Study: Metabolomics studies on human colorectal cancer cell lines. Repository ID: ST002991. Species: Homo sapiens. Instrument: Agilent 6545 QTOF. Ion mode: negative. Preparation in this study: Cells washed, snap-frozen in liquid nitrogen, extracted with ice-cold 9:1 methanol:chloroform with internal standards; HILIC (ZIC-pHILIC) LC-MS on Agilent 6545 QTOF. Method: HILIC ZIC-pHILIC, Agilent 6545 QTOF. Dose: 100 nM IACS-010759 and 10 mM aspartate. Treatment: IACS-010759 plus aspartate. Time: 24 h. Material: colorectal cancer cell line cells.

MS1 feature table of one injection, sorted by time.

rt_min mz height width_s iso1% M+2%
8.38 444.996 4.1e3 18 - -
8.38 322.079 3.8e3 5 - -
8.39 471.966 3.5e3 7 - -
8.39 342.047 2.0e3 44 - -
8.40 1007.001 2.4e3 260 - -
8.42 394.997 3.5e3 14 - -
8.43 252.106 2.7e3 21 - -
8.43 373.082 2.6e3 17 - -
8.44 352.098 8.6e3 45 - -
8.44 253.018 2.3e3 22 - -
8.44 320.895 2.0e3 54 - -
8.45 120.053 4.3e3 10 - -
8.45 189.032 2.3e3 3 - -
8.45 434.122 2.1e3 4 - -
8.45 372.098 1.9e3 60 - -
8.46 603.988 2.6e3 5 - -
8.46 544.992 2.5e3 7 - -
8.46 188.939 2.0e3 34 - -
8.48 220.936 2.2e3 114 - -
8.48 594.989 2.0e3 7 - -
8.51 416.111 3.5e3 9 - -
8.51 297.172 2.4e3 54 - -
8.52 342.025 3.2e3 207 - -
8.52 188.055 2.2e3 7 - -
8.53 283.284 3.1e3 35 - -
8.54 298.913 2.4e3 219 - -
8.55 293.197 1.9e3 11 - -
8.56 247.449 3.3e3 5 - -
8.61 444.997 3.4e3 7 - -
8.61 188.062 2.7e3 3 - -
8.62 251.031 2.3e3 21 - -
8.64 120.053 4.6e3 14 - -
8.64 530.278 1.9e3 24 - -
8.65 471.966 3.8e3 18 - -
8.65 258.941 2.4e3 20 - -
8.66 208.025 1.9e3 51 - -
8.68 325.205 4.8e3 85 - -
8.69 560.900 7.9e3 20 - -
8.69 437.237 2.0e3 17 - -
8.70 219.125 4.8e3 30 - -
8.70 244.100 1.9e3 23 - -
8.71 265.150 2.1e3 7 - -
8.72 494.993 2.8e3 6 - -
8.72 391.093 2.4e3 170 - -
8.72 498.977 2.2e3 5 - -
8.72 172.975 2.2e3 22 - -
8.73 353.101 2.2e3 31 - -
8.74 187.077 8.9e3 16 - -
8.75 188.058 3.8e3 8 - -
8.75 326.031 2.7e3 25 - -
8.81 297.153 4.4e3 161 - -
8.82 87.009 2.4e3 32 - -
8.82 188.061 2.3e3 12 - -
8.82 267.160 1.9e3 139 - -
8.83 344.062 3.0e3 26 - -
8.83 603.988 2.8e3 3 - -
8.83 571.186 2.0e3 38 - -
8.84 436.110 2.9e3 5 - -
8.87 245.918 2.3e3 248 - -
8.87 325.106 2.1e3 13 - -
8.88 347.104 3.2e3 105 - -
8.88 498.979 2.3e3 3 - -
8.89 326.031 2.7e3 80 - -
8.89 223.170 2.1e3 130 - -
8.90 120.053 4.4e3 10 - -
8.91 560.900 8.0e3 14 - -
8.91 250.978 2.4e3 15 - -
8.91 189.032 2.3e3 9 - -
8.92 436.087 6.7e3 209 - -
8.93 416.112 3.4e3 22 - -
8.95 217.119 2.2e3 59 - -
8.96 352.097 8.5e3 9 - -
8.96 434.122 2.7e3 18 - -
8.96 258.941 2.5e3 13 - -
8.96 160.061 2.0e3 19 - -
8.98 373.084 2.8e3 66 - -
8.98 253.018 2.5e3 26 - -
8.99 471.966 3.5e3 30 - -
9.00 100.934 1.8e3 26 - -
9.01 280.902 1.9e3 22 - -
9.02 138.019 2.0e3 44 - -
9.04 247.460 3.2e3 7 - -
9.06 544.993 2.6e3 5 - -
9.06 189.034 2.4e3 22 - -
9.06 250.976 2.3e3 14 - -
9.06 336.897 2.3e3 23 - -
9.07 84.009 2.0e3 98 - -
9.08 195.005 2.0e3 35 - -
9.08 594.990 1.9e3 8 - -
9.09 560.901 7.3e3 7 - -
9.09 195.033 3.3e3 30 - -
9.14 344.041 4.3e3 103 - -
9.14 331.001 2.1e3 11 - -
9.14 373.103 1.9e3 22 - -
9.15 239.158 3.4e3 165 - -
9.15 255.252 2.5e3 95 - -
9.16 353.101 2.4e3 18 - -
9.16 242.961 2.1e3 73 - -
9.17 344.061 2.7e3 16 - -
9.18 436.110 3.4e3 19 - -
9.19 110.976 4.5e3 22 - -
9.21 434.125 2.5e3 6 - -
9.21 258.941 2.4e3 7 - -
9.22 339.220 2.8e3 45 - -
9.23 339.200 5.4e3 168 - -
9.23 544.295 3.6e3 32 - -
9.25 297.174 2.3e3 15 - -
9.25 220.936 2.1e3 151 - -
9.26 558.310 2.0e3 26 - -
9.26 195.051 2.0e3 20 - -
9.27 344.978 7.6e3 553 - -
9.27 456.234 2.7e3 33 - -
9.28 144.045 2.5e3 43 - -
9.28 133.992 2.1e3 83 - -
9.30 88.052 4.5e3 55 - -
9.30 240.086 4.1e3 28 - -
9.30 445.200 3.7e3 24 - -
9.31 103.999 7.2e3 78 - -
9.31 339.221 2.4e3 39 - -
9.31 323.100 2.2e3 31 - -
9.32 444.997 3.3e3 17 - -
9.32 530.279 3.0e3 32 - -
9.32 244.120 2.2e3 26 - -
9.33 392.068 5.4e3 34 - -
9.34 560.900 7.1e3 7 - -
9.34 571.186 3.9e3 33 - -
9.34 399.058 2.0e3 37 - -
9.34 488.962 1.9e3 24 - -
9.35 88.040 8.8e3 53 - -
9.35 321.102 3.3e3 22 - -
9.35 226.089 2.1e3 24 - -
9.36 321.081 5.5e3 32 - -
9.36 400.055 5.4e3 33 - -
9.36 146.097 5.3e3 27 - -
9.36 265.148 2.6e3 62 - -
9.36 189.035 2.2e3 45 - -
9.37 494.995 2.9e3 5 - -
9.37 144.030 2.5e3 28 - -
9.37 240.103 2.4e3 7 - -
9.39 220.108 4.1e3 26 - -
9.39 244.099 3.9e3 26 - -
9.39 211.098 3.6e3 30 - -
9.39 262.067 2.3e3 34 - -
9.39 280.903 2.2e3 13 - -
9.40 344.999 3.8e3 130 - -
9.41 445.223 2.4e3 12 - -
9.41 250.979 2.2e3 25 - -
9.42 86.012 9.0e3 564 - -
9.42 233.039 2.8e3 91 - -
9.43 253.017 2.3e3 7 - -
9.44 444.997 3.4e3 10 - -
9.44 392.092 3.4e3 39 - -
9.45 190.089 2.4e3 12 - -
9.45 353.101 2.4e3 30 - -
9.46 181.006 2.9e3 229 - -
9.46 344.062 2.6e3 22 - -
9.48 344.041 4.2e3 43 - -
9.48 104.011 3.7e3 57 - -
9.48 281.003 3.5e3 118 - -
9.50 84.021 3.1e3 91 - -
9.52 164.034 3.3e3 11 - -
9.52 297.173 2.0e3 15 - -
9.53 389.077 2.7e3 128 - -
9.53 253.018 2.2e3 18 - -
9.55 434.123 2.2e3 7 - -
9.57 494.993 2.6e3 5 - -
9.58 394.998 3.9e3 34 - -
9.59 295.003 2.5e3 65 - -
9.59 233.039 2.4e3 17 - -
9.59 329.115 2.1e3 74 - -
9.60 331.001 2.3e3 34 - -
9.61 325.205 4.1e3 10 - -
9.61 347.103 2.3e3 81 - -
9.62 250.975 1.9e3 10 - -
9.64 180.034 2.6e3 21 - -
9.66 603.987 2.5e3 9 - -
9.66 498.978 2.3e3 24 - -
9.67 165.002 2.3e3 22 - -
9.67 98.956 1.9e3 41 - -
9.68 164.019 6.6e3 10 - -
9.68 416.111 3.6e3 30 - -
9.69 82.966 6.3e3 18 - -
9.69 84.952 3.9e3 22 - -
9.69 471.966 3.3e3 20 - -
9.70 560.900 8.2e3 14 - -
9.70 295.003 2.2e3 21 - -
9.71 250.978 2.7e3 8 - -
9.71 198.971 2.6e3 47 - -
9.71 381.000 2.0e3 38 - -
9.72 357.932 2.1e3 87 - -
9.73 293.176 3.8e3 248 - -
9.75 180.036 2.8e3 25 - -
9.75 1005.011 2.1e3 158 - -
9.75 293.196 2.1e3 9 - -
9.76 325.205 3.7e3 92 - -
9.76 166.070 2.4e3 64 - -
9.77 164.033 3.3e3 3 - -
9.77 494.995 2.6e3 7 - -
9.78 84.963 2.3e3 19 - -
9.81 394.998 3.9e3 20 - -
